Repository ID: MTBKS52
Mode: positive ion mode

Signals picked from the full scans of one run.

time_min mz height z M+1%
4.57 496.199 8.5e1 - -
4.57 758.184 7.8e1 - -
4.57 423.117 5.8e1 - -
4.58 610.161 2.3e1 - -
4.58 235.178 1.8e1 - -
4.59 788.195 7.7e1 - -
4.60 756.295 4.7e1 - -
4.60 157.998 1.4e1 - -
4.61 128.948 4.4e1 - -
4.61 461.745 2.4e1 - -
4.61 482.241 1.8e1 - -
4.61 682.219 1.6e1 - -
4.63 163.130 5.8e1 - -
4.63 363.140 5.8e1 - -
4.63 590.083 1.7e1 - -
4.64 409.108 2.1e1 - -
4.65 193.080 3.9e1 - -
4.65 560.165 2.3e1 - -
4.66 137.057 8.1e1 - -
4.66 141.954 2.8e1 - -
4.66 556.079 2.0e1 - -
4.68 596.144 6.4e1 - -
4.68 540.220 5.0e1 - -
4.68 561.161 2.0e1 - -
4.69 165.051 8.2e1 - -
4.69 303.039 6.5e1 - -
4.69 332.147 3.9e1 - -
4.69 615.033 3.0e1 - -
4.70 112.009 1.7e1 - -
4.71 360.142 1.8e1 - -
4.72 263.088 3.1e1 - -
4.72 589.177 1.8e1 - -
4.73 130.964 4.5e1 - -
4.73 533.184 2.8e1 - -
4.73 129.124 2.1e1 - -
4.74 736.377 1.6e1 - -
4.74 437.983 3.6e1 - -
4.74 112.012 1.6e1 - -
4.75 656.179 6.4e1 - -
4.75 907.255 2.2e1 - -
4.76 480.122 4.7e1 - -
4.76 128.951 4.3e1 - -
4.79 607.149 1.3e1 - -
4.80 141.957 2.7e1 - -
4.80 706.282 2.1e1 - -
4.81 186.957 3.6e1 - -
4.81 578.147 3.3e1 - -
4.82 111.016 3.0e1 - -
4.84 1105.162 1.7e1 - -
4.84 395.196 1.6e1 - -
4.85 1601.410 5.2e1 1 80
4.85 195.059 3.8e1 - -
4.85 809.135 3.7e1 - -
4.85 849.194 1.5e1 - -
4.86 1541.405 8.6e1 1 92
4.86 745.193 6.3e1 - -
4.86 833.195 3.5e1 - -
4.86 130.960 3.2e1 - -
4.86 813.145 3.0e1 - -
4.86 1512.345 2.8e1 - -
4.86 817.215 2.5e1 - -
4.86 818.239 1.3e1 - -
4.87 794.156 8.2e1 - -
4.87 771.859 4.5e1 - -
4.87 1596.324 4.4e1 1 51
4.87 798.166 3.0e1 - -
4.87 857.132 2.2e1 - -
4.87 777.078 2.1e1 - -
4.88 1594.311 5.7e1 - -
4.88 333.081 5.6e1 - -
4.88 764.172 2.2e1 - -
4.88 824.601 1.3e1 - -
4.89 826.113 5.4e1 1 62
4.89 770.676 4.4e1 - -
4.89 777.194 3.3e1 - -
4.89 178.053 1.4e1 - -
4.90 648.065 3.3e1 - -
4.90 414.057 1.9e1 - -
4.92 625.165 5.7e1 - -
4.92 677.154 5.3e1 - -
4.93 463.117 6.9e1 - -
4.93 851.245 5.6e1 - -
4.94 596.266 3.5e1 - -
4.94 319.043 2.9e1 - -
4.96 225.072 5.6e1 - -
4.96 706.263 1.9e1 - -
4.96 578.143 4.9e1 - -
4.96 568.175 2.8e1 - -
4.97 579.159 7.4e1 - -
4.97 581.136 5.6e1 - -
4.97 186.952 3.2e1 - -
4.97 110.017 1.4e1 - -
4.98 182.187 6.6e1 - -
4.98 356.113 2.7e1 - -
5.00 803.198 2.2e1 - -
5.01 594.261 7.8e1 - -
5.01 193.076 1.5e1 - -
5.01 535.197 1.3e1 - -
5.02 207.098 4.3e1 - -
5.03 515.184 6.4e1 - -
5.03 209.149 5.2e1 - -
5.03 189.086 5.0e1 - -
5.03 661.158 4.3e1 - -
5.03 569.801 3.6e1 2 60
5.03 649.248 3.2e1 - -
5.03 157.995 1.3e1 - -
5.04 493.127 6.7e1 - -
5.04 128.947 4.4e1 - -
5.04 640.566 1.8e1 - -
5.05 565.141 2.1e1 - -
5.05 157.998 1.4e1 - -
5.06 331.082 6.4e1 - -
5.06 701.163 5.1e1 - -
5.07 590.186 1.6e1 - -
5.07 141.957 3.9e1 - -
5.07 311.115 1.6e1 - -
5.08 706.289 1.4e1 - -
5.09 599.134 2.8e1 - -
5.11 456.239 2.8e1 - -
5.12 442.220 6.0e1 - -
5.12 307.097 5.9e1 - -
5.12 177.052 2.9e1 - -
5.12 463.155 4.8e1 - -
5.12 112.015 1.5e1 - -
5.12 115.964 1.3e1 - -
5.13 141.957 3.0e1 - -
5.13 794.140 2.5e1 - -
5.15 191.140 1.5e1 - -
5.16 594.251 5.3e1 - -
5.18 336.176 2.5e1 - -
5.18 655.182 5.2e1 - -
5.18 800.165 4.1e1 - -
5.19 607.173 2.6e1 - -
5.19 565.144 1.4e1 - -
5.20 503.184 6.4e1 - -
5.20 601.166 6.0e1 - -
5.20 433.241 2.3e1 - -
5.20 169.972 1.7e1 - -
5.21 315.226 3.3e1 - -
5.21 535.264 1.5e1 - -
5.22 191.137 5.8e1 - -
5.22 158.003 1.4e1 - -
5.23 393.184 8.3e1 - -
5.23 509.136 2.9e1 - -
5.23 351.064 4.8e1 - -
5.23 463.119 4.3e1 - -
5.23 761.248 3.8e1 - -
5.23 743.226 3.6e1 - -
5.24 401.149 6.0e1 - -
5.24 105.032 4.9e1 - -
5.24 186.949 3.2e1 - -
5.24 123.041 3.2e1 - -
5.24 448.026 1.7e1 - -
5.26 177.053 1.4e1 - -
5.27 891.177 6.3e1 - -
5.28 875.169 1.9e1 - -
5.29 1530.273 6.1e1 - -
5.29 867.251 2.4e1 - -
5.29 525.118 7.1e1 - -
5.29 497.140 5.2e1 - -
5.29 898.089 2.2e1 - -
5.30 1007.224 6.9e1 - -
5.30 1008.209 4.4e1 - -
5.30 1041.157 4.3e1 - -
5.30 1532.284 3.7e1 - -
5.30 758.199 3.3e1 - -
5.30 590.068 2.9e1 - -
5.30 1321.275 1.9e1 - -
5.30 1023.189 1.9e1 - -
5.31 1500.334 2.9e1 - -
5.31 355.091 2.9e1 - -
5.32 522.241 6.6e1 - -
5.32 592.041 5.7e1 - -
5.32 1017.243 3.4e1 - -
5.33 588.063 8.6e1 - -
5.33 589.056 1.8e1 - -
5.33 301.078 1.4e1 - -
5.34 805.223 1.5e1 - -
5.34 351.067 7.7e1 - -
5.34 846.189 4.9e1 - -
5.34 416.261 3.5e1 - -
5.35 191.139 7.5e1 - -
5.35 186.954 3.3e1 - -
5.35 799.158 2.3e1 - -
5.35 267.059 1.6e1 - -
5.36 149.129 2.6e1 - -
5.36 137.092 2.2e1 - -
5.36 111.982 1.6e1 - -
5.37 133.098 5.7e1 - -
5.37 655.190 2.3e1 - -
5.40 835.248 7.1e1 - -
5.40 186.950 3.8e1 - -
5.40 115.965 1.8e1 - -
5.40 130.964 5.3e1 - -
5.41 837.250 3.9e1 - -
5.42 520.225 7.5e1 - -
5.43 112.014 2.0e1 - -
5.45 143.959 1.3e1 - -
5.45 149.020 1.9e1 - -
5.45 422.086 1.6e1 - -
5.46 771.218 5.2e1 - -
5.47 141.953 3.3e1 - -
5.47 743.217 2.5e1 - -
5.47 801.207 1.4e1 - -
5.47 112.953 1.4e1 - -
5.48 491.111 6.2e1 - -
5.48 186.953 4.1e1 - -
5.51 853.200 1.8e1 - -
5.51 515.106 4.6e1 - -
5.51 740.240 2.7e1 - -
5.51 479.110 2.4e1 - -
5.51 829.211 2.2e1 - -
5.52 332.076 2.4e1 - -
5.53 671.188 6.4e1 1 65
5.53 491.119 5.5e1 - -
5.53 141.957 3.7e1 - -
5.53 653.162 2.0e1 - -
5.54 711.177 7.4e1 - -
5.54 774.222 2.5e1 - -
5.54 823.235 2.3e1 - -
5.55 788.112 1.9e1 - -
5.56 111.982 1.5e1 - -
5.57 802.216 5.0e1 - -
5.58 713.221 2.5e1 - -
5.61 741.212 5.0e1 - -
5.63 128.949 6.2e1 - -
5.63 171.990 1.3e1 - -
5.64 431.159 2.1e1 - -
5.64 157.998 1.6e1 - -
5.64 745.177 1.6e1 - -
5.65 115.965 1.8e1 - -
5.65 159.966 1.6e1 - -
5.66 599.291 8.0e1 1 33
5.66 563.277 3.8e1 - -
5.66 110.016 1.6e1 - -
5.67 130.964 5.4e1 - -
5.67 829.144 1.4e1 - -
5.67 429.107 3.3e1 - -
5.67 186.955 3.3e1 - -
5.67 766.271 2.7e1 - -
5.68 799.195 1.4e1 - -
5.69 405.112 4.2e1 - -
5.69 744.229 2.2e1 - -
5.71 671.192 3.4e1 - -
5.71 158.006 1.7e1 - -
5.71 492.125 1.4e1 - -
5.73 711.180 6.1e1 - -
5.73 186.951 4.3e1 - -
5.73 112.014 2.2e1 - -
5.73 494.121 2.1e1 - -
5.74 672.170 1.5e1 - -
5.77 331.077 6.7e1 - -
5.77 456.232 2.1e1 - -
5.78 145.923 1.9e1 - -
5.81 580.122 6.3e1 - -
5.81 1126.188 2.1e1 - -
5.81 1211.320 1.4e1 - -
5.82 141.955 3.3e1 - -
5.83 186.955 4.8e1 - -
5.83 219.098 4.2e1 - -
5.84 1314.406 1.6e1 - -
5.86 113.962 6.5e1 - -
5.86 100.507 1.4e1 - -
5.87 213.140 1.5e1 - -
5.88 306.016 2.6e1 - -
5.89 112.013 2.6e1 - -
5.89 115.960 1.6e1 - -
5.89 121.027 5.0e1 - -
5.89 776.217 1.7e1 - -
5.90 139.036 8.3e1 - -
5.90 890.565 1.5e1 - -
5.91 775.201 4.1e1 - -
5.91 171.142 1.6e1 - -
5.92 112.011 2.3e1 - -
5.92 477.136 2.0e1 - -
5.93 358.132 4.0e1 - -
5.93 311.124 1.8e1 - -
5.94 527.144 4.2e1 - -
5.94 797.238 3.2e1 - -
5.94 112.958 1.7e1 - -
5.94 689.189 5.4e1 - -
5.94 829.265 4.8e1 - -
5.94 341.127 2.6e1 - -
5.94 340.129 1.6e1 - -
5.95 111.980 2.2e1 - -
5.95 659.195 1.9e1 - -
5.97 703.234 1.6e1 - -
5.98 158.000 1.5e1 - -
5.99 687.179 5.6e1 - -
5.99 688.155 1.8e1 - -
6.02 128.947 5.2e1 - -
6.02 100.506 1.4e1 - -
6.03 186.951 3.4e1 - -
6.05 631.156 6.7e1 - -
6.05 111.983 2.0e1 - -
6.05 469.102 7.9e1 - -
6.06 681.176 2.1e1 - -
6.07 660.196 5.5e1 - -
6.08 827.252 8.3e1 1 46
6.08 775.194 6.1e1 1 63
6.09 1048.066 1.4e1 - -
6.10 331.079 6.2e1 - -
6.11 515.104 2.0e1 - -
6.12 128.950 5.3e1 - -
6.12 672.181 2.0e1 - -
6.13 112.013 3.2e1 - -
6.14 629.123 6.6e1 - -
6.14 711.173 3.3e1 - -
6.14 817.221 2.2e1 - -
6.14 830.281 2.2e1 - -
6.16 797.256 3.0e1 - -
6.16 130.965 6.1e1 - -
6.16 493.143 1.6e1 - -
6.17 186.954 4.7e1 - -
6.17 169.978 1.5e1 - -
6.20 113.961 5.5e1 - -
6.22 659.182 3.0e1 - -
6.23 342.301 2.7e1 - -
6.24 139.989 1.4e1 - -
6.24 159.967 1.4e1 - -
6.26 158.000 2.1e1 - -
6.28 509.136 3.9e1 - -
6.28 141.957 3.8e1 - -
6.30 128.951 4.8e1 - -
6.30 691.183 1.7e1 - -
6.31 431.128 7.2e1 - -
6.31 197.151 4.9e1 - -
6.31 415.162 2.5e1 - -
6.31 799.271 1.7e1 - -
6.32 179.138 8.6e1 - -
6.32 161.130 5.8e1 - -
6.32 714.287 2.6e1 - -
6.32 433.131 1.9e1 - -
6.33 481.306 4.8e1 - -
6.33 394.232 1.6e1 - -
6.33 301.251 4.3e1 - -
6.33 215.161 2.4e1 - -
6.34 669.160 7.1e1 - -
6.35 669.174 7.9e1 - -
6.37 442.255 4.1e1 - -
6.37 515.111 2.8e1 - -
6.38 100.504 1.5e1 - -
6.38 447.213 5.8e1 - -
6.38 157.996 1.4e1 - -
6.39 600.324 2.5e1 - -
6.39 112.956 1.5e1 - -
6.41 156.972 1.4e1 - -
6.42 299.226 1.6e1 - -
6.43 677.237 1.6e1 - -
6.44 605.277 3.2e1 - -
6.44 111.980 2.3e1 - -
6.44 130.964 7.3e1 - -
6.46 110.016 2.3e1 - -
6.46 731.206 2.2e1 - -
6.46 171.989 1.4e1 - -
6.47 405.111 2.2e1 - -
6.48 419.087 7.2e1 - -
6.49 419.093 7.3e1 1 24
6.49 145.933 1.8e1 - -
6.49 143.958 1.7e1 - -
6.49 157.998 1.7e1 - -
6.49 847.243 1.3e1 - -
6.50 128.951 6.1e1 - -
6.51 895.239 1.8e1 - -
6.51 115.965 1.7e1 - -
6.52 114.963 1.4e1 - -
6.55 186.951 4.8e1 - -
6.60 128.948 6.4e1 - -
6.60 110.019 1.5e1 - -
6.60 158.000 1.7e1 - -
6.61 171.994 1.3e1 - -
6.63 549.297 5.3e1 - -
6.63 145.929 1.9e1 - -
6.63 764.378 1.8e1 1 61
6.64 315.226 4.2e1 - -
6.64 764.395 2.5e1 - -
6.65 114.969 1.4e1 - -
6.65 156.963 1.4e1 - -
6.68 111.982 2.9e1 - -
6.70 186.954 5.0e1 - -
6.70 115.962 1.8e1 - -
6.70 100.506 1.8e1 - -
6.72 169.975 2.0e1 - -
6.75 111.016 6.8e1 - -
6.75 141.958 3.9e1 - -
6.75 171.984 1.3e1 - -
6.76 128.947 5.6e1 - -
6.76 110.014 1.9e1 - -
6.76 159.964 1.7e1 - -
6.76 675.196 1.3e1 - -
6.77 143.959 1.8e1 - -
6.77 785.412 1.5e1 - -
6.79 112.012 3.3e1 - -
6.81 141.955 3.1e1 - -
6.83 145.926 1.7e1 - -
6.86 128.950 6.3e1 - -
6.88 111.985 2.8e1 - -
6.89 110.016 2.3e1 - -
6.89 139.984 1.5e1 - -
6.92 111.015 7.1e1 - -
